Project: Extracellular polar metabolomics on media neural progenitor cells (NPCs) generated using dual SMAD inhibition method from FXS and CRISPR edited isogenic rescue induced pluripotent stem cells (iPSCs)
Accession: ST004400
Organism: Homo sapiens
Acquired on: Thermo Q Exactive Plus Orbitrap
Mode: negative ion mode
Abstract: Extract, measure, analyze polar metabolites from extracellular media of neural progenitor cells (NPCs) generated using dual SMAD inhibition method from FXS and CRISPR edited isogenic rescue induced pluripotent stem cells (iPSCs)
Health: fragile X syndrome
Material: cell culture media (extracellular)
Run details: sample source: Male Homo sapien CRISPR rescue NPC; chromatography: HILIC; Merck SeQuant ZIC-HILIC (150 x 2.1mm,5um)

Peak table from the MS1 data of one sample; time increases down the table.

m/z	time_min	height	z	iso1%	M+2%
257.116	2.61	1.2e5	-	-	-
120.858	2.61	1.2e5	-	-	-
172.969	2.61	1.2e5	-	-	-
278.116	2.61	1.1e5	-	-	-
178.072	2.61	1.1e5	-	-	-
170.046	2.61	1.0e5	-	-	-
227.093	2.61	9.5e4	-	-	-
225.934	2.61	8.0e4	-	-	-
220.083	2.61	7.1e4	-	-	-
226.092	2.61	7.1e4	-	-	-
221.067	2.61	6.8e4	-	-	-
260.115	2.61	6.4e4	-	-	-
260.079	2.61	6.3e4	-	-	-
247.095	2.61	6.0e4	-	-	-
404.739	2.61	5.8e4	-	-	-
80.915	2.63	6.7e5	-	-	-
78.917	2.63	5.7e5	-	-	-
334.862	2.63	2.4e5	-	-	-
118.911	2.63	1.7e5	-	-	-
162.853	2.63	1.4e5	-	-	-
150.001	2.63	1.3e5	-	-	-
212.075	2.63	1.2e5	-	-	-
129.038	2.63	1.1e5	-	-	-
74.990	2.65	2.5e5	-	-	-
116.893	2.65	2.3e5	-	-	-
314.220	2.65	8.0e4	-	-	-
142.947	2.68	5.8e5	-	-	-
336.859	2.68	2.4e5	-	-	-
106.971	2.68	1.7e5	-	-	-
156.943	2.68	1.6e5	-	-	-
171.138	2.68	1.5e5	-	-	-
146.024	2.68	1.3e5	-	-	-
412.840	2.68	1.2e5	-	-	-
157.086	2.68	1.1e5	-	-	-
116.899	2.68	1.0e5	-	-	-
144.945	2.68	9.9e4	-	-	-
100.003	2.68	9.7e4	-	-	-
116.920	2.68	8.9e4	-	-	-
364.271	2.68	8.7e4	1	12	-
174.961	2.68	7.6e4	-	-	-
